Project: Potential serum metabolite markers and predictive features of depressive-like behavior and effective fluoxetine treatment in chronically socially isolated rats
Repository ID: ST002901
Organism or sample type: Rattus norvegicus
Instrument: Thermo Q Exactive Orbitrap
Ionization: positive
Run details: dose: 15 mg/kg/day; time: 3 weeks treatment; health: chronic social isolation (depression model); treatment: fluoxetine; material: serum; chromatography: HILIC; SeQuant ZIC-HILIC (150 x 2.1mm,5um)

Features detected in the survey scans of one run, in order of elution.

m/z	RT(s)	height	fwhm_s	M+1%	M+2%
133.0757	109	1.9e5	13	-	-
175.0474	109	1.7e5	13	-	-
121.0757	109	1.6e5	17	-	-
80.0493	109	1.2e5	13	-	-
83.0515	109	1.2e5	20	-	-
116.1068	109	9.8e4	95	-	-
207.1487	109	9.6e4	23	-	-
390.3351	109	8.8e4	20	-	-
79.0415	109	8.1e4	55	-	-
107.0602	109	4.6e4	29	-	-
61.0398	112	4.2e5	75	-	-
255.0642	112	2.8e5	13	-	-
210.1481	112	1.7e5	23	-	-
182.1172	112	1.1e5	36	-	-
256.0986	112	4.2e4	17	-	-
130.0648	116	7.5e5	13	-	-
84.0572	116	6.9e5	124	8	-
243.1009	116	6.3e5	13	-	-
475.3341	116	5.4e5	10	32	-
476.3053	116	3.1e5	13	-	-
340.0839	116	2.6e5	17	-	-
102.0547	116	2.0e5	17	-	-
110.0598	116	1.5e5	10	-	-
83.0529	116	8.1e4	69	-	-
162.0545	119	1.4e6	10	-	-
146.9800	119	8.7e5	46	-	-
72.2741	119	4.0e5	13	-	-
199.1072	119	2.9e5	13	-	-
224.1122	119	1.8e5	10	-	-
370.3667	119	1.3e5	36	-	-
70.0651	119	9.3e4	52	-	-
137.0143	119	8.1e4	29	-	-
156.0805	119	7.4e4	26	-	-
154.0229	119	6.3e4	23	-	-
224.0924	122	1.4e6	23	-	-
408.2036	122	1.1e6	13	-	-
221.1099	122	1.1e6	16	-	-
207.0650	122	4.1e5	23	-	-
125.1070	122	3.9e5	16	-	-
224.1045	122	3.6e5	29	-	-
225.0747	122	3.1e5	23	-	-
125.0102	122	2.7e5	23	-	-
224.0581	122	2.6e5	26	-	-
143.1175	122	2.2e5	13	-	-
224.1209	122	1.8e5	19	-	-
152.0615	122	1.8e5	26	-	-
171.0800	122	1.6e5	26	-	-
221.1282	122	1.6e5	23	-	-
179.0255	122	1.5e5	23	-	-
155.0808	122	1.4e5	20	-	-
149.0147	122	1.0e5	16	-	-
368.4240	122	7.2e4	85	-	-
226.0535	122	6.6e4	16	-	-
82.0416	122	5.7e4	72	-	-
165.0462	125	1.4e6	23	5	-
128.0618	125	1.0e6	26	14	-
151.0306	125	1.0e6	19	11	33
248.0830	125	8.5e5	19	13	32
83.0628	125	7.0e5	33	-	-
153.0695	125	7.0e5	19	-	-
141.0099	125	6.6e5	23	7	38
164.0736	125	6.4e5	13	-	-
154.0774	125	6.0e5	19	-	-
138.9942	125	5.8e5	26	14	39
83.0575	125	5.7e5	42	-	-
140.0259	125	5.6e5	23	-	-
643.4273	125	5.6e5	13	41	-
115.0539	125	5.4e5	23	11	-
486.1783	125	4.8e5	10	-	-
116.0616	125	3.0e5	19	-	-
143.0853	125	2.7e5	26	-	-
144.0931	125	2.7e5	23	-	-
226.0651	125	2.7e5	23	-	-
520.3316	125	2.5e5	13	-	-
152.0258	125	2.3e5	23	-	-
130.0774	125	2.2e5	26	-	-
178.0414	125	1.8e5	26	-	-
142.0774	125	1.5e5	19	-	-
114.0103	125	1.3e5	23	-	-
144.0566	125	1.3e5	19	-	-
226.1051	125	1.1e5	26	-	-
169.0836	125	8.8e4	16	-	-
167.0386	125	8.6e4	29	-	-
142.0649	125	8.5e4	29	-	-
98.9993	125	8.3e4	19	-	-
133.1050	125	7.0e4	79	-	-
116.0072	125	5.8e4	23	-	-
106.0649	125	5.7e4	23	-	-
67.0536	125	5.0e4	26	-	-
225.0812	129	1.3e6	26	-	-
298.0961	129	1.2e6	10	-	-
474.1780	129	8.5e5	10	-	-
207.0488	129	8.1e5	16	-	-
224.0981	129	7.9e5	29	-	-
129.0696	129	6.2e5	26	14	-
60.0445	129	6.0e5	33	-	-
207.0670	129	6.0e5	26	-	-
447.1586	129	5.2e5	23	30	74
227.0780	129	4.6e5	26	-	-
166.0489	129	3.9e5	29	-	-
118.0648	129	3.6e5	23	-	-
64.0158	129	3.5e5	49	-	-
177.0462	129	3.4e5	26	-	-
168.0803	129	3.1e5	26	-	-
166.0357	129	2.9e5	19	-	-
172.0879	129	2.8e5	19	-	-
170.0808	129	2.6e5	23	-	-
166.0343	129	2.3e5	16	-	-
125.0200	129	2.2e5	19	-	-
207.0699	129	2.2e5	29	-	-
167.0733	129	2.1e5	13	-	-
182.0362	129	1.9e5	23	-	-
142.0230	129	1.6e5	26	-	-
184.0334	129	1.2e5	16	-	-
141.0695	129	1.1e5	23	-	-
179.0439	129	1.0e5	19	-	-
101.0375	129	9.6e4	29	-	-
679.1631	129	9.5e4	16	-	-
138.0097	129	9.3e4	29	-	-
246.0649	129	8.6e4	23	-	-
542.8233	129	8.4e4	36	-	-
127.0534	129	7.0e4	29	-	-
131.0810	129	5.4e4	26	-	-
180.0386	129	5.2e4	23	-	-
63.0223	129	5.0e4	26	-	-
534.1448	132	1.1e6	10	-	-
219.1737	132	3.5e5	19	-	-
67.0417	132	2.7e5	52	-	-
430.1252	132	2.7e5	10	-	-
293.1042	132	2.3e5	19	-	-
143.0726	132	8.0e4	26	-	-
132.0554	132	6.5e4	66	-	-
83.0629	135	6.5e5	26	-	-
83.0522	135	9.7e4	59	-	-
164.0372	135	7.1e4	16	-	-
76.0393	135	5.4e4	37	-	-
130.1588	138	2.9e5	85	-	-
564.3574	138	1.4e5	13	-	-
226.1432	138	1.3e5	16	-	-
158.0809	138	8.7e4	10	-	-
104.1068	142	6.4e5	46	-	-
60.0446	142	6.2e5	33	-	-
88.0391	142	5.6e5	112	-	-
130.0860	142	4.2e5	148	-	-
108.0680	142	3.7e5	131	-	-
559.3339	142	3.1e5	13	26	-
134.0809	142	2.9e5	10	-	-
160.0965	142	2.8e5	10	-	-
239.1482	142	2.7e5	13	-	-
141.1019	142	1.9e5	13	-	-
256.1748	142	1.7e5	10	-	-
102.1275	142	1.6e5	92	-	-
145.0968	142	1.5e5	13	-	-
182.9848	142	1.3e5	53	-	-
244.1175	142	1.2e5	33	-	-
220.0882	142	8.8e4	16	-	-
118.1224	142	6.6e4	20	-	-
138.0911	142	6.6e4	13	-	-
256.2993	142	6.2e4	10	-	-
322.1310	142	4.7e4	17	-	-
75.0997	142	4.3e4	37	-	-
144.1017	142	3.6e4	27	-	-
102.0548	142	3.6e4	33	-	-
85.0605	142	3.5e4	37	-	-
83.0757	142	3.2e4	33	-	-
124.0999	142	2.6e4	30	-	-
91.0582	142	2.3e4	23	-	-
231.1334	145	7.3e5	13	-	-
126.0217	145	4.6e5	16	-	-
439.2766	145	3.3e5	13	-	-
198.0758	145	3.2e5	17	9	-
136.0616	145	2.5e5	23	-	-
342.3358	145	2.3e5	30	23	-
125.0707	145	2.0e5	13	-	-
454.2092	145	1.9e5	13	-	-
206.1019	145	1.2e5	10	-	-
166.0860	145	7.8e4	30	-	-
255.0913	145	7.1e4	17	-	-
209.0916	145	7.0e4	33	-	-
63.5224	145	4.9e4	17	-	-
390.3357	145	4.8e4	17	-	-
82.0526	145	4.4e4	33	-	-
151.0752	145	3.7e4	20	-	-
876.5569	145	3.5e4	30	-	-
368.3513	145	3.1e4	30	-	-
367.3385	145	3.0e4	17	-	-
199.1802	145	2.9e4	23	-	-
122.0598	145	2.6e4	30	-	-
116.0705	148	1.4e6	17	6	-
217.1180	148	1.1e6	13	-	-
261.1439	148	9.2e5	13	11	-
110.0599	148	8.1e5	10	-	-
195.0762	148	3.4e5	13	-	-
167.0734	148	2.8e5	17	-	-
212.1026	148	2.7e5	13	-	-
440.1938	148	2.4e5	13	-	-
484.2199	148	1.5e5	13	-	-
292.0843	148	9.6e4	10	-	-
283.1258	148	9.3e4	10	-	-
175.1076	148	8.9e4	10	-	-
112.0755	148	8.7e4	17	-	-
223.1438	148	8.6e4	13	-	-
199.1074	148	8.5e4	17	-	-
137.0707	148	7.3e4	13	-	-
486.3933	148	6.5e4	20	-	-
147.0843	148	5.8e4	10	-	-
236.0584	148	5.6e4	17	-	-
214.1072	148	5.4e4	13	-	-
387.1389	148	5.3e4	30	-	-
172.0965	148	4.5e4	17	-	-
269.0949	148	3.8e4	20	-	-
129.1021	148	3.4e4	23	-	-
178.0860	148	3.0e4	13	-	-
196.0967	148	2.5e4	17	-	-
281.1490	152	8.7e5	13	15	-
96.0442	152	1.3e5	20	-	-
264.1436	152	1.2e5	23	-	-
202.1072	152	8.6e4	13	-	-
253.1541	152	8.2e4	13	-	-
171.1377	152	4.8e4	30	-	-
111.0551	152	4.6e4	30	-	-
148.1119	152	3.6e4	13	-	-
328.3202	152	1.8e4	20	-	-
307.0740	155	2.8e5	13	-	-
161.0919	155	2.1e5	10	-	-
340.1570	155	1.5e5	17	-	-
608.3842	155	8.4e4	17	-	-
112.0504	155	8.3e4	43	-	-
245.1126	155	7.9e4	13	-	-
242.0751	155	7.9e4	27	-	-
154.0609	155	6.7e4	10	-	-
186.0758	155	6.6e4	23	-	-
654.4927	155	4.6e4	13	-	-
304.1571	155	4.4e4	17	-	-
241.0816	155	4.3e4	20	-	-
234.0792	155	4.0e4	17	-	-
89.0425	155	2.0e4	23	-	-
267.0970	158	2.2e5	13	-	-
140.0704	158	1.9e5	13	-	-
168.0766	158	1.9e5	13	-	-
626.4613	158	1.2e5	13	-	-
183.0763	158	9.4e4	17	-	-
627.5334	158	7.3e4	37	-	-
203.1175	158	6.5e4	13	-	-
250.1280	158	6.4e4	13	-	-
284.2214	158	6.4e4	13	-	-
133.0758	158	4.2e4	23	-	-
132.0475	162	7.6e5	14	-	-
108.0476	162	6.2e5	14	-	-
90.0370	162	5.0e5	14	-	-
373.1337	162	4.2e5	14	-	-
172.0399	162	2.9e5	14	-	-
195.1225	162	2.8e5	20	10	-
258.0788	162	2.1e5	17	-	-
212.1488	162	1.5e5	17	-	-
206.1019	162	1.3e5	14	-	-
113.0344	162	1.3e5	10	-	-
210.1484	162	1.2e5	20	-	-
430.3752	162	6.8e4	27	-	-
205.0604	162	5.7e4	17	-	-
188.0915	162	5.6e4	17	-	-
222.1132	162	5.5e4	14	-	-
151.0962	162	4.3e4	30	-	-
328.0973	162	4.1e4	14	-	-
141.1133	162	4.1e4	27	-	-
129.0656	165	1.4e6	13	-	-
402.1303	165	9.2e5	13	-	-
255.1331	165	6.2e5	10	-	-
132.1017	165	5.8e5	72	-	-
118.0860	165	5.1e5	92	5	15
127.0387	165	4.4e5	13	-	-
147.0550	165	4.3e5	13	-	-
144.0653	165	4.1e5	17	-	-
598.4299	165	4.0e5	13	39	-
104.0704	165	2.4e5	13	-	-
308.2210	165	1.6e5	17	-	-
152.0702	165	1.4e5	10	-	-
124.0755	165	1.2e5	13	-	-
228.1954	165	9.6e4	30	-	-
255.1121	165	8.8e4	10	-	-
418.3303	165	7.3e4	20	-	-
384.3461	165	7.0e4	33	-	-
143.0814	165	6.6e4	13	-	-
246.0977	165	5.8e4	10	-	-
227.1021	165	5.4e4	14	-	-
142.0860	165	5.1e4	10	-	-
154.0690	165	4.3e4	30	-	-
100.1119	165	3.6e4	33	-	-
136.0755	165	3.5e4	30	-	-
887.5598	165	3.3e4	23	-	-
278.1745	165	3.2e4	23	-	-
246.1333	165	2.9e4	17	-	-
122.0842	165	1.9e4	23	-	-
414.1302	168	4.7e5	17	-	-
208.0965	168	3.0e5	17	-	-
387.1494	168	3.0e5	13	-	-
128.0614	168	2.4e5	10	-	-
204.0864	168	2.2e5	23	-	-
416.1265	168	1.8e5	39	-	-
154.0859	168	1.3e5	17	-	-
168.0652	168	1.1e5	17	-	-
182.0809	168	9.2e4	10	-	-
195.1123	172	3.4e5	13	-	-
146.0598	172	2.1e5	13	-	-
130.0496	175	9.5e5	16	-	-
60.0446	175	6.0e5	39	-	-
217.1176	178	1.2e6	16	-	-
749.2039	178	1.0e6	13	31	72
116.0609	178	5.1e5	13	-	-
83.0582	178	4.9e5	43	-	-
163.0569	178	3.8e5	10	-	-
238.1225	181	1.3e6	23	-	-
238.1291	181	7.9e5	26	-	-
357.1564	181	6.9e5	13	-	-
116.0527	181	6.5e5	19	-	-
456.2062	181	5.9e5	16	-	-
207.0671	181	4.4e5	13	-	-
165.0617	181	3.6e5	13	-	-
84.0806	181	3.5e5	124	-	-
185.1199	181	2.8e5	26	-	-
554.1531	185	1.2e6	13	-	-
141.0099	185	1.1e6	23	-	-
238.0005	185	9.4e5	23	-	-
238.0722	185	7.9e5	29	-	-
168.0806	185	7.4e5	26	-	-
143.0853	185	7.0e5	23	-	-
138.9943	185	6.6e5	26	-	-
238.0544	185	6.5e5	16	-	-
238.0650	185	6.5e5	26	-	-
118.0649	185	5.7e5	26	-	-
130.0774	185	5.5e5	23	-	-
143.0070	185	4.6e5	23	-	-
142.0230	185	4.5e5	23	-	-
238.1519	185	4.3e5	26	-	-
101.0374	185	4.0e5	19	-	-
149.0145	185	3.4e5	23	-	-
142.0775	185	2.6e5	29	-	-
67.0538	185	2.3e5	23	-	-
144.0887	185	1.4e5	26	-	-
115.0532	188	1.3e6	26	-	-
153.0696	188	1.2e6	26	19	-
115.0541	188	1.2e6	26	-	-
240.0794	188	1.2e6	29	-	-
140.0259	188	1.1e6	26	-	-
116.0612	188	1.1e6	16	-	-
154.0774	188	1.0e6	23	-	-
240.0759	188	6.9e5	16	-	-
144.0931	188	5.6e5	26	-	-
177.0463	188	5.4e5	23	-	-
172.0880	188	5.2e5	19	-	-
248.0832	188	4.4e5	26	-	-
251.1210	188	4.3e5	16	-	-
240.1374	188	4.0e5	26	-	-
130.0731	188	2.8e5	23	-	-
138.0093	188	2.6e5	23	-	-
130.0649	188	2.5e5	29	-	-
144.0565	188	2.5e5	26	-	-
77.0376	188	2.4e5	23	-	-
127.0532	188	2.3e5	23	-	-
60.2738	188	2.3e5	26	-	-
91.0529	188	1.5e5	19	-	-
89.0376	188	1.2e5	19	-	-
65.0377	188	1.2e5	29	-	-
67.0527	188	1.2e5	19	-	-
332.3303	191	1.3e6	13	-	-
129.0697	191	1.3e6	26	-	-
125.0104	191	6.7e5	23	-	-
237.0912	191	4.7e5	19	-	-
207.0467	191	4.2e5	26	-	-
137.0141	191	4.2e5	23	-	-
725.2044	191	3.9e5	13	-	-
116.0574	191	3.6e5	19	-	-
167.0390	191	3.2e5	16	-	-
114.0103	191	3.0e5	26	-	-
91.9496	191	2.9e5	23	-	-
154.0417	191	2.6e5	26	-	-
475.1901	194	9.1e5	26	36	71
238.1957	194	7.1e5	26	-	-
238.0510	194	4.1e5	26	-	-
141.0694	194	3.9e5	16	-	-
238.0395	194	3.3e5	36	-	-
182.0364	194	2.4e5	32	-	-
264.0533	197	9.1e5	13	-	-
83.0621	197	8.1e5	16	-	-
137.0456	201	7.5e5	13	-	-
368.4243	201	4.6e5	13	-	-
152.0703	204	3.8e5	10	-	-
83.0575	204	2.1e5	16	-	-
217.1176	204	8.1e4	16	-	-
640.4407	207	7.2e5	13	44	-
184.0601	207	4.9e5	19	-	-
170.1172	207	3.9e5	19	-	-
227.1021	207	3.7e5	29	-	-
120.0653	207	3.5e5	19	-	-
335.0211	207	3.3e5	13	-	-
280.0476	207	3.0e5	13	-	-
148.0753	207	2.8e5	16	-	-
154.0229	207	2.2e5	19	-	-
375.2090	207	2.1e5	16	-	-
208.0967	207	1.5e5	23	-	-
